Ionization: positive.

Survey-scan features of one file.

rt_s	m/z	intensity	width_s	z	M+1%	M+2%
974	628.579	1.9e1	8	-	-	-
974	684.640	1.8e1	5	-	-	-
974	170.094	1.5e1	4	-	-	-
975	693.694	1.4e1	5	-	-	-
975	141.960	1.2e1	7	-	-	-
975	726.667	9.1e0	5	-	-	-
975	145.997	7.3e0	4	-	-	-
975	406.341	2.9e1	3	-	-	-
975	650.653	2.9e1	11	-	-	-
975	583.608	1.4e1	4	-	-	-
975	482.479	1.3e1	5	-	-	-
976	554.581	3.1e1	4	-	-	-
976	605.590	2.8e1	6	-	-	-
976	688.669	2.5e1	4	-	-	-
976	651.563	1.3e1	3	-	-	-
976	523.509	1.2e1	5	-	-	-
976	129.984	5.1e0	6	-	-	-
976	622.621	3.5e1	10	-	-	-
976	616.587	3.4e1	7	-	-	-
976	662.655	3.2e1	5	-	-	-
976	553.551	2.5e1	6	-	-	-
976	102.092	1.5e1	4	-	-	-
976	506.466	1.3e1	3	-	-	-
976	301.153	1.0e1	4	-	-	-
977	620.608	3.9e1	5	-	-	-
977	538.538	3.5e1	7	-	-	-
977	102.130	3.2e1	9	-	-	-
977	336.339	2.7e1	4	-	-	-
977	588.563	2.4e1	2	-	-	-
977	690.674	2.3e1	4	-	-	-
977	539.526	2.2e1	4	-	-	-
977	520.493	1.9e1	5	-	-	-
977	656.617	1.8e1	3	-	-	-
977	498.507	1.6e1	5	-	-	-
977	124.090	8.1e0	11	-	-	-
977	541.432	7.1e0	4	-	-	-
977	602.568	2.8e1	6	-	-	-
977	617.587	2.4e1	6	-	-	-
978	630.603	3.1e1	8	-	-	-
978	607.599	2.9e1	6	-	-	-
978	496.495	1.7e1	6	-	-	-
978	549.521	1.5e1	3	-	-	-
978	513.529	1.4e1	4	-	-	-
978	584.627	1.2e1	5	-	-	-
978	257.138	6.1e0	3	-	-	-
978	146.986	4.0e1	3	-	-	-
978	590.570	3.2e1	10	-	-	-
978	610.642	3.0e1	7	-	-	-
978	579.573	2.4e1	3	-	-	-
978	928.260	1.4e1	3	-	-	-
979	524.529	2.4e1	8	-	-	-
979	597.624	1.4e1	5	-	-	-
979	632.618	3.4e1	8	-	-	-
979	674.660	2.0e1	5	-	-	-
979	841.541	4.1e0	4	-	-	-
980	536.523	2.7e1	6	-	-	-
980	523.500	1.9e1	9	-	-	-
980	740.693	1.1e1	4	-	-	-
980	433.233	8.4e0	3	-	-	-
980	636.634	3.7e1	13	-	-	-
981	628.585	2.2e1	3	-	-	-
981	273.168	2.5e1	7	-	-	-
981	558.496	1.4e1	4	-	-	-
982	672.641	2.7e1	10	-	-	-
982	647.624	2.1e1	6	-	-	-
982	572.514	2.0e1	7	-	-	-
982	927.263	1.7e1	5	-	-	-
982	528.558	1.4e1	7	-	-	-
982	521.481	1.0e1	4	-	-	-
982	563.533	2.4e1	6	-	-	-
982	633.636	2.2e1	5	-	-	-
982	583.618	1.5e1	4	-	-	-
983	638.226	1.8e1	4	-	-	-
983	149.025	9.4e0	4	-	-	-
983	564.552	3.3e1	3	-	-	-
983	602.575	3.1e1	6	-	-	-
983	731.629	7.1e0	4	-	-	-
983	503.404	7.1e0	5	-	-	-
983	368.324	4.1e0	5	-	-	-
984	143.970	2.8e1	4	-	-	-
984	640.219	1.1e1	3	-	-	-
984	425.209	5.1e0	3	-	-	-
984	568.576	3.3e1	4	-	-	-
984	610.623	2.8e1	6	-	-	-
984	140.999	1.8e1	3	-	-	-
984	583.602	1.8e1	6	-	-	-
984	573.504	1.5e1	8	-	-	-
984	533.489	1.2e1	6	-	-	-
985	139.989	3.3e1	8	-	-	-
985	650.652	2.6e1	3	-	-	-
985	617.590	1.7e1	4	-	-	-
985	112.092	1.3e1	9	-	-	-
985	559.481	1.1e1	5	-	-	-
985	170.092	9.1e0	5	-	-	-
985	139.993	3.0e1	6	-	-	-
985	605.574	2.7e1	8	-	-	-
985	589.555	2.0e1	6	-	-	-
985	129.991	1.6e1	2	-	-	-
985	507.480	1.4e1	4	-	-	-
985	625.200	1.4e1	4	-	-	-
